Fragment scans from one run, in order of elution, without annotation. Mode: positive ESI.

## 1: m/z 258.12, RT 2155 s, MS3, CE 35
```
241.1046/26
240.0391/5
230.1028/96
229.0318/7
215.1073/24
213.1454/69
212.0138/15
197.2267/14
187.0669/100
185.1209/67
169.0608/10
132.0112/10
130.0676/35
```

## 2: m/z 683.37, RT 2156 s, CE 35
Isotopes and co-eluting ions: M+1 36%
```
666.4818/11
665.4212/6
568.3240/98
551.3893/47
550.3822/33
539.3506/4
454.2763/100
436.3407/18
426.3364/9
409.3649/6
358.1846/17
355.2325/6
337.1156/6
```

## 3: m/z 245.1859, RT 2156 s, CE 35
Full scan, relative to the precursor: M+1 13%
```
227.0556/35
199.1295/46
132.0333/13
85.8945/100
```

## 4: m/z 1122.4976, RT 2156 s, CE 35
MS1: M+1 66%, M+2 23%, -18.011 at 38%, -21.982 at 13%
```
1105.5554/11
1104.5111/46
1086.4768/6
1033.3865/100
1016.4355/31
1015.4719/65
1005.3899/7
998.5347/21
997.4479/12
989.5884/5
988.5055/6
934.4897/32
917.4624/14
916.3840/24
899.3444/7
886.3168/5
852.5133/4
817.3142/6
738.2305/32
721.3584/23
720.3032/40
703.3289/17
702.5190/9
685.2369/5
675.3513/4
637.3596/6
602.2581/5
522.2653/5
```

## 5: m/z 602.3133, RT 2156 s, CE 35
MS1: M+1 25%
```
585.3553/12
584.3535/100
572.5926/6
567.4008/8
471.2520/47
454.1666/61
453.4804/17
426.2386/43
355.1171/11
```

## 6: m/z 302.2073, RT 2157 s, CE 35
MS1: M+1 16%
```
284.1019/5
184.9669/5
170.9235/100
143.0511/12
```

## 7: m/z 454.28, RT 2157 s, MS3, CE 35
```
436.2423/100
426.2548/36
409.2390/24
408.0747/6
355.1721/25
337.2256/32
211.0071/4
```

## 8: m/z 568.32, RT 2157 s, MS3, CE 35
```
551.3873/100
550.3572/87
540.4492/4
533.3572/15
523.2516/5
454.3029/15
452.3041/10
436.2968/21
```

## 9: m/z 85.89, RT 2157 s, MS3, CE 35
```
68.9158/100
```

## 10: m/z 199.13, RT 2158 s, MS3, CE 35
```
170.6294/10
86.0374/100
```

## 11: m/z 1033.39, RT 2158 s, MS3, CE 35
```
1016.4397/51
1015.4104/100
998.3726/14
997.5995/5
989.9001/6
989.2510/33
932.4381/22
915.4879/6
899.1855/4
898.4137/6
897.2522/7
868.8523/4
804.3082/6
802.4507/5
799.4122/9
755.4160/7
753.8251/12
738.4737/5
718.3185/4
700.4866/5
687.8950/6
675.4397/8
637.1338/11
620.4222/8
619.5063/5
560.5221/6
556.3123/10
542.2586/13
522.0257/8
474.2133/5
458.9363/4
413.0874/4
358.1872/4
294.2418/5
```

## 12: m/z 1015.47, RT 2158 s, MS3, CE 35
```
998.5667/84
997.6041/100
987.4557/10
980.3612/21
979.3995/6
971.6594/6
970.4464/10
969.5731/8
952.3414/6
916.3729/15
914.5594/9
886.5558/15
883.5645/7
869.4089/10
852.3029/7
835.4082/6
834.3987/6
804.8236/4
799.3513/9
754.4476/4
736.4092/6
673.3616/8
657.2459/8
441.7982/5
407.0668/5
362.2000/5
```

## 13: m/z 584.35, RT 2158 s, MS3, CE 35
```
566.3697/22
471.4135/28
453.2690/100
425.4075/44
354.2170/11
240.1527/9
```

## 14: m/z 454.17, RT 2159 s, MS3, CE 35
```
436.1657/4
426.2587/100
425.6034/5
355.1754/12
```

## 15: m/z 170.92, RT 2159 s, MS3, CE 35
```
143.0356/100
```

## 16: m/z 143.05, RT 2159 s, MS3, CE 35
```
114.4793/14
99.8645/56
71.9319/100
```

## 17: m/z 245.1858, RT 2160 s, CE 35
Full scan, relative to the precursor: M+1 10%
```
227.0984/49
199.0526/69
132.0471/19
85.9077/100
```

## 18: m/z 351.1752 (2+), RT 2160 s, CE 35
```
499.3096/100
341.7025/16
333.3919/5
332.6536/17
305.0897/5
202.9281/36
185.0019/9
174.9629/14
166.0871/5
127.0266/5
```

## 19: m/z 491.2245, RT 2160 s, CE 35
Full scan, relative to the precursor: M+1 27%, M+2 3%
```
474.3034/32
473.4034/9
457.2524/12
326.1235/8
263.1252/100
229.0158/6
```

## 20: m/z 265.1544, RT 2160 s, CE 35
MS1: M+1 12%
```
247.0727/7
219.1189/9
166.0638/100
```

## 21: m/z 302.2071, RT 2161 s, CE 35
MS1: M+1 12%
```
284.0886/5
170.9928/100
142.9630/12
```

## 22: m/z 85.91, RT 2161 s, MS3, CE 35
```
68.9973/100
```

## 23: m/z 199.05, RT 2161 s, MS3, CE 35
```
114.0220/11
86.0044/100
```

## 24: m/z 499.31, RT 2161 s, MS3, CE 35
```
253.2146/100
235.1335/51
```

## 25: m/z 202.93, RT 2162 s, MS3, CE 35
```
186.3307/7
185.0656/6
175.1016/100
115.9630/4
```

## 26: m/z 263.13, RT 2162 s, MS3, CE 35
```
245.1571/21
228.3025/5
217.1894/100
201.3413/7
166.0067/61
```

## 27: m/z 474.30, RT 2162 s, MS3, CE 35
```
457.2880/65
456.2692/23
446.2722/27
428.2338/5
360.2181/9
332.1366/5
327.0312/7
309.2556/100
291.9427/7
263.1661/41
```

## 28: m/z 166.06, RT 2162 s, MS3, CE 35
```
148.9458/9
119.9148/100
```

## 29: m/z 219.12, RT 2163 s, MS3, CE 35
```
120.0473/100
```

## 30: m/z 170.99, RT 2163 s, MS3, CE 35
```
142.9877/100
```

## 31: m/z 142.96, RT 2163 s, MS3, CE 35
```
114.7192/20
99.9801/17
71.9522/100
```

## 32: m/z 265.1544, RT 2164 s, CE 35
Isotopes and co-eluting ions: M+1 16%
```
247.1496/8
219.1426/7
165.9708/100
```

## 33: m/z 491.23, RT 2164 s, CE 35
```
474.2601/42
473.3972/11
457.2466/12
326.2135/10
263.1906/100
229.0543/7
```

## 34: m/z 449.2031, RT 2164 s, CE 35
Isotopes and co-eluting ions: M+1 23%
```
439.4594/5
431.8144/5
431.1701/58
430.3789/20
412.1889/4
360.0882/6
279.1613/11
187.0719/100
```

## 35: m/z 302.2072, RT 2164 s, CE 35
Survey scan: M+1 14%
```
284.1653/6
170.9417/100
143.0502/12
```

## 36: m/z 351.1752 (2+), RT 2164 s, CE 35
```
499.2898/100
342.0016/8
333.1420/5
305.0703/5
202.9780/33
185.0539/6
175.0467/12
126.9730/5
```

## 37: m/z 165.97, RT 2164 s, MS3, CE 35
```
149.0298/8
119.9678/100
```

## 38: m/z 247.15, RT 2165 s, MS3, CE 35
```
219.1319/100
203.1335/6
201.1139/8
```

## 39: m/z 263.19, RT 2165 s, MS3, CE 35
```
245.0465/17
218.3284/6
217.1532/100
166.0169/38
150.1241/6
120.0416/6
```

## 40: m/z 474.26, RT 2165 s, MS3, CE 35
```
457.2915/67
456.1577/16
446.1813/23
427.9875/6
309.1457/100
292.2057/6
263.1772/33
212.1601/4
```

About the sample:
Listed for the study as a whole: food metagenome, blank sample
Instrument: LTQ-FT (Thermo Fisher Scientific)
Run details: food: Natto; organism: food metagenome
Data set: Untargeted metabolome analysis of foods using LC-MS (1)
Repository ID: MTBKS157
